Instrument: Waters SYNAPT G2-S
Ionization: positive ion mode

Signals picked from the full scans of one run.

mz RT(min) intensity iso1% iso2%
360.363 8.55 1.0e5 22 3
430.389 8.59 1.8e4 26 -
556.442 8.75 1.3e4 29 -
524.371 8.77 2.9e4 - -
512.415 8.77 1.7e4 27 -
468.390 8.77 1.2e4 25 -
363.311 8.79 1.6e4 21 -
407.336 8.79 1.4e4 - -
269.100 8.86 1.4e4 19 -
792.590 9.12 2.0e4 50 14
391.342 9.32 1.1e4 22 -
682.509 9.32 1.1e4 36 9
645.463 9.63 1.1e4 30 -
601.438 9.66 1.4e4 - -
579.425 9.68 1.6e4 24 -
513.386 9.72 1.0e4 52 -
429.240 9.95 3.2e4 23 10
413.266 9.95 2.9e4 24 -
393.297 9.98 1.9e4 26 -
681.494 10.30 1.2e4 63 -
659.480 10.33 1.3e4 74 -
637.467 10.35 1.6e4 67 -
615.454 10.36 1.8e4 61 -
593.441 10.38 1.9e4 62 -
571.427 10.40 1.6e4 65 -
549.414 10.42 1.4e4 53 -
527.401 10.45 1.2e4 57 -
441.297 10.51 1.0e4 25 6
826.625 10.67 1.1e4 46 8
509.324 10.68 4.8e4 28 11
493.350 10.68 2.6e4 28 7
327.253 10.68 1.4e4 21 -
488.395 10.68 1.1e4 27 -
782.599 10.74 1.1e4 42 15
550.628 11.07 6.7e4 39 7
663.453 11.37 1.4e4 46 13
685.435 11.39 1.2e4 47 12
537.354 11.62 7.9e4 29 10
521.380 11.62 4.0e4 32 6
516.425 11.62 2.4e4 31 5
355.284 11.62 1.6e4 23 -
522.596 12.93 1.3e4 38 9
565.385 12.98 5.0e4 31 12
549.411 12.98 2.2e4 33 6
544.456 12.98 1.8e4 32 6
792.589 13.03 2.0e4 48 15
214.918 13.10 3.4e4 - -
230.890 13.10 1.1e4 - -
139.988 13.10 1.0e4 - -
1181.900 13.15 1.0e4 - -
1170.769 13.17 4.2e4 - -
1101.372 13.17 3.8e4 - -
1101.303 13.17 3.2e4 - -
1100.544 13.17 3.1e4 24 -
1169.196 13.17 2.8e4 31 -
1040.352 13.17 2.7e4 - -
982.281 13.17 2.6e4 - -
1100.355 13.17 2.5e4 - -
1100.602 13.17 2.3e4 37 -
1097.666 13.17 2.3e4 - -
1039.407 13.17 2.2e4 88 -
1039.287 13.17 2.1e4 203 -
1112.205 13.17 2.1e4 - -
1112.545 13.17 2.1e4 - -
1100.842 13.17 2.0e4 - -
1169.277 13.17 1.9e4 - -
984.915 13.17 1.9e4 - -
1166.201 13.17 1.5e4 - -
984.689 13.17 1.5e4 - -
1181.955 13.17 1.5e4 - -
985.020 13.17 1.3e4 - -
1097.897 13.17 1.3e4 - -
1100.895 13.17 1.2e4 30 -
1100.777 13.17 1.2e4 38 -
1101.130 13.17 1.1e4 - -
1097.607 13.17 1.1e4 - -
1101.728 13.17 1.0e4 - -
984.750 13.17 1.0e4 - -
1037.010 13.20 3.2e4 - -
982.385 13.20 1.0e4 - -
1097.724 13.20 1.0e4 - -
985.599 13.22 4.0e4 - -
1036.796 13.22 3.9e4 - -
1050.578 13.22 2.8e4 - -
1039.838 13.22 2.0e4 - -
985.851 13.22 1.6e4 - -
985.753 13.22 1.6e4 - -
982.407 13.22 1.5e4 - -
1039.684 13.22 1.5e4 82 -
1039.455 13.22 1.1e4 142 -
1170.328 13.23 1.3e4 - -
1169.518 13.23 1.2e4 - -
1169.454 13.23 1.1e4 73 -
1170.083 13.23 1.0e4 - -
